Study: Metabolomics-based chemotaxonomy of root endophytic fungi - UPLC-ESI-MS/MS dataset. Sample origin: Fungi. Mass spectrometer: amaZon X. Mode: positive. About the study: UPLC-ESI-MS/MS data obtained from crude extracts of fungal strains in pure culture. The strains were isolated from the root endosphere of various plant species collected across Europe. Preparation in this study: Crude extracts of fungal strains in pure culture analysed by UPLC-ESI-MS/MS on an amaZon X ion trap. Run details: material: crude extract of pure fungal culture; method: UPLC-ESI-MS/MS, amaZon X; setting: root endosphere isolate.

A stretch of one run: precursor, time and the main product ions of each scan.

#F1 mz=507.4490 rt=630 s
381.019 100
421.041 38
382.007 18
243.002 12
375.082 10
488.173 8
170.981 7
154.981 5
348.972 5
198.947 5
259.025 5
286.997 4

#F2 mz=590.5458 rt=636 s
573.275 100
574.259 18
291.122 16
572.243 5
447.065 5
335.077 4

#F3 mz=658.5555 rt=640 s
640.338 100
584.292 58
641.309 33
585.286 21
638.391 7
639.403 7
282.009 6
567.295 5
285.136 5
338.032 5
610.298 4

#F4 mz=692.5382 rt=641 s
675.385 100
644.323 58
305.123 19
676.340 17
349.098 14
525.037 11
674.408 10
645.489 10
261.133 9
654.419 9
482.102 8
549.386 7
388.005 7
672.249 7
631.290 6
371.147 6
628.273 6
235.008 6
587.231 6
570.310 5
643.963 5
298.945 5
682.720 5
673.397 5
551.451 5
689.655 5
657.394 5
598.301 4
535.235 4
221.112 4
655.146 4
627.133 4
611.084 4
306.123 4

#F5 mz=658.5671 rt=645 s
640.314 100
584.297 83
641.316 43
585.301 19
638.350 10
337.998 8
281.961 7
639.247 6
459.132 6
640.817 6
610.235 6
375.141 5

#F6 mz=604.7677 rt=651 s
587.273 100
588.263 25
305.129 14
447.036 7
403.054 6
221.050 5
306.147 4

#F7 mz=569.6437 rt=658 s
434.977 100
419.039 92
553.249 88
371.042 39
420.012 28
550.085 27
435.986 19
509.287 15
311.157 14
437.094 12
262.955 12
535.069 11
454.901 11
358.928 10
264.022 9
368.184 9
465.145 9
552.340 8
537.335 8
432.949 8
310.973 8
312.018 8
323.076 7
434.184 7
553.665 7
520.896 7
548.969 7
551.588 6
441.834 6
555.362 6
215.116 6
558.897 6
352.920 5
551.120 5
489.170 5
314.869 5

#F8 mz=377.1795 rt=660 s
251.035 100
195.052 57
252.058 50
249.044 50
183.023 37
293.113 28
156.963 24
223.005 24
307.074 23
210.965 22
305.089 21
249.919 21
209.056 21
294.063 20
169.010 16
290.947 16
357.171 15
253.034 15
143.044 14
185.039 14
245.022 13
129.990 13
278.942 13
196.993 12
282.986 12
128.050 12
133.015 11
220.928 11
333.053 11
224.999 11
346.866 10
208.869 10
170.992 10
181.116 10
173.143 9
361.147 9

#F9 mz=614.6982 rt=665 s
415.047 100
597.328 16
416.059 12
595.230 5
270.886 4

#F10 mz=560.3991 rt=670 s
427.120 100
542.225 98
391.143 58
409.110 39
401.132 26
543.248 25
393.170 23
392.150 22
381.093 18
428.073 17
383.120 14
365.151 13
516.145 12
364.183 12
348.161 12
285.050 11
410.125 11
375.147 10
541.114 8
399.161 8
382.224 7
267.001 7
239.116 7
419.146 6
482.181 6
425.155 6
349.193 6
402.026 6
363.169 6
524.133 6
490.139 6
257.029 6
517.134 5
269.048 5
196.996 5
283.055 5

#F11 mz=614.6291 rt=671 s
415.042 100
597.382 67
500.936 30
370.838 28
416.033 19
327.066 14
499.904 13
372.748 12
598.238 11
594.226 11
501.939 9
595.141 8
583.144 7
371.834 7
400.850 7
532.102 6
311.144 6
593.827 6
595.559 6
581.202 6
369.667 6
553.232 6
376.051 5
596.278 5
466.904 5
502.947 5
282.992 4
555.355 4
265.034 4
577.399 4
306.078 4
266.977 4

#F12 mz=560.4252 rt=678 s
427.116 100
542.195 89
409.114 54
391.113 45
543.160 36
392.136 24
381.142 22
375.115 21
401.128 21
428.086 18
516.203 17
393.116 14
257.103 11
364.135 10
411.145 10
383.195 8
540.233 8
197.141 8
376.169 8
394.100 8
409.889 8
399.173 7
419.078 7
490.101 7
382.026 7
426.744 7
349.122 7
353.084 6
283.043 6
384.067 6
402.105 6
410.148 6
189.116 5
538.943 5
519.134 5
365.090 5

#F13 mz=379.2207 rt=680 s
253.062 100
195.002 80
309.116 61
295.073 59
144.965 33
363.133 30
251.953 25
198.953 24
211.050 22
239.009 21
267.118 20
229.089 19
157.051 19
143.001 17
163.043 15
133.046 15
159.071 15
255.047 14
227.054 14
310.069 14
253.991 14
154.960 14
293.103 14
187.054 14
250.998 13
241.145 13
118.966 13
171.065 12
131.020 11
182.921 11
160.912 11
337.064 10
197.043 10
135.164 10
271.152 10
107.012 10

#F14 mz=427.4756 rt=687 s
409.155 100
407.066 69
408.144 67
337.015 45
381.128 42
379.230 31
410.195 30
409.934 28
389.114 25
368.971 25
270.958 23
386.908 23
314.988 21
407.831 20
285.055 20
314.814 20
230.955 19
352.990 18
392.089 18
281.023 18
339.012 18
311.070 18
199.913 18
402.186 17
334.967 17
326.058 16
324.254 16
300.994 15
243.032 15
393.084 14
159.100 13
211.116 13
244.134 13
232.147 12
254.147 12
290.990 12

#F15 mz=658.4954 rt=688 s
600.268 100
601.289 35
640.285 20
458.996 18
641.267 17
638.564 14
597.283 10
621.501 10
639.379 8
544.056 8
437.073 7
617.458 7
582.198 7
438.064 7
640.940 7
616.339 7
599.382 6
632.994 6
599.210 6
499.136 5
639.059 5
619.023 5
594.993 5
641.416 5
625.240 5
332.050 5
543.235 5
624.177 5
627.089 5
387.992 4
595.524 4
579.237 4
403.101 4
497.428 4
374.987 4
219.003 4

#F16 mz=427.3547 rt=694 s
409.140 100
407.056 39
408.104 26
244.098 24
285.180 21
410.157 19
380.208 18
409.922 16
188.932 16
381.134 15
173.021 14
282.995 14
338.987 11
192.116 11
323.055 11
303.179 11
412.064 10
381.360 10
363.135 10
325.134 10
328.992 10
407.714 9
385.898 9
219.113 9
385.084 9
299.059 9
226.932 9
408.710 8
161.042 8
284.059 8
392.051 8
266.958 8
142.894 7
418.397 7
245.978 7
349.210 7

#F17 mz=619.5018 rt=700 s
601.227 100
602.197 49
603.236 11
499.232 8

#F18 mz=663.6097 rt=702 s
543.302 100
544.276 32
551.172 13
607.257 11
499.216 5
545.231 5
608.280 5
495.094 4

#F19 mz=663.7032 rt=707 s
543.280 100
551.211 46
607.297 41
544.302 26
495.131 20
523.387 19
407.044 19
608.274 13
496.189 12
552.208 11
489.294 6
435.463 5
644.551 5
643.259 5
521.342 5
545.396 5
499.219 5
644.257 5
408.069 5
588.261 5
452.998 5
646.417 4
583.300 4
534.119 4
624.860 4

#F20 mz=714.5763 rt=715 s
696.374 100
640.405 98
697.357 17
641.325 13
696.575 13
694.540 12
695.440 8
622.471 7
310.064 7
623.471 7
313.144 6
638.512 5
666.409 5
641.480 4

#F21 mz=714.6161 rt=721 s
696.368 100
640.413 99
697.423 26
641.360 25
694.451 11
310.064 9
695.448 8
696.706 7
666.400 6
623.327 5
366.035 5
313.172 5
622.343 4

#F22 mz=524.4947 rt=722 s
359.070 100
313.149 90
360.055 35
358.083 14
314.120 13
479.004 8
386.953 8
331.091 8
461.020 6

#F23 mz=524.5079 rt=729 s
313.152 100
359.059 91
360.048 33
314.137 21
358.065 14
479.062 13
331.047 11
386.974 6
461.047 6
481.074 5
240.989 4
388.986 4

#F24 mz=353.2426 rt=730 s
335.153 100
331.084 53
226.022 35
258.990 29
232.022 28
318.990 27
305.897 19
295.928 18
174.990 18
307.022 18
217.209 18
305.089 14
299.145 14
335.895 13
173.926 12
309.770 12
221.052 9
115.986 7
350.902 7

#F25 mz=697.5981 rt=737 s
695.328 100
640.335 95
418.987 54
599.433 53
563.224 51
677.289 51
679.364 49
639.304 48
678.280 45
561.269 42
641.419 32
664.281 32
666.302 30
678.632 28
309.975 27
650.305 27
679.142 26
638.263 26
663.349 26
395.106 23
403.230 23
593.203 22
667.298 21
661.337 20
660.455 20
662.770 20
623.313 19
633.350 19
317.038 19
677.024 19
436.963 18
354.950 18
365.884 18
680.239 17
597.518 17
563.709 17

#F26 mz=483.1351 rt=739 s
409.040 100
465.150 93
355.056 89
407.016 87
449.167 61
283.009 48
313.102 42
309.961 35
463.107 32
357.123 31
356.137 30
272.220 24
431.804 24
408.009 23
451.119 22
273.114 21
466.187 17
376.938 15
297.168 15
427.007 15
441.328 14
464.718 13
410.015 13
311.022 13
463.848 13
428.107 12
311.241 11
405.977 10
450.052 10
226.982 10
244.262 10
213.116 10
447.112 9
464.215 8
439.060 8
271.991 8

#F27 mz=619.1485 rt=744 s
601.202 100
480.183 34
599.222 29
602.177 28
485.083 26
600.257 25
445.101 23
559.219 17
495.245 17
441.140 17
571.225 14
617.382 13
587.223 13
600.573 11
586.281 10
581.425 10
519.317 10
557.140 10
616.422 10
489.355 10
480.381 10
591.179 9
409.069 9
570.351 9
561.197 9
382.081 8
556.172 8
499.106 7
521.698 7
393.270 7
603.028 7
329.053 7
426.072 7
305.039 7
427.166 7
584.062 7

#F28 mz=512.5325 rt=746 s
283.141 100
256.163 92
311.179 26
284.166 25
479.078 18
228.166 16
257.201 15
493.195 10
327.031 9
494.278 7
312.146 7
255.101 6
495.155 6
274.160 5
229.194 4

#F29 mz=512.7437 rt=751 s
493.200 100
283.153 76
256.160 72
494.193 23
495.186 21
326.995 19
284.208 16
228.084 15
479.113 15
478.231 13
311.026 11
257.148 11
466.161 9
339.209 8
408.180 8
410.983 8
324.990 8
397.114 7
496.124 6
412.928 6
311.258 6
482.178 6
250.907 6
327.191 6
381.149 5
401.063 5
379.055 5
415.061 5
475.248 5
476.900 5
453.471 5
428.492 5
363.102 5
415.200 4
346.241 4

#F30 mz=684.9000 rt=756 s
428.881 100
429.834 22
354.886 18
268.873 7
667.409 6
358.799 5
615.484 4
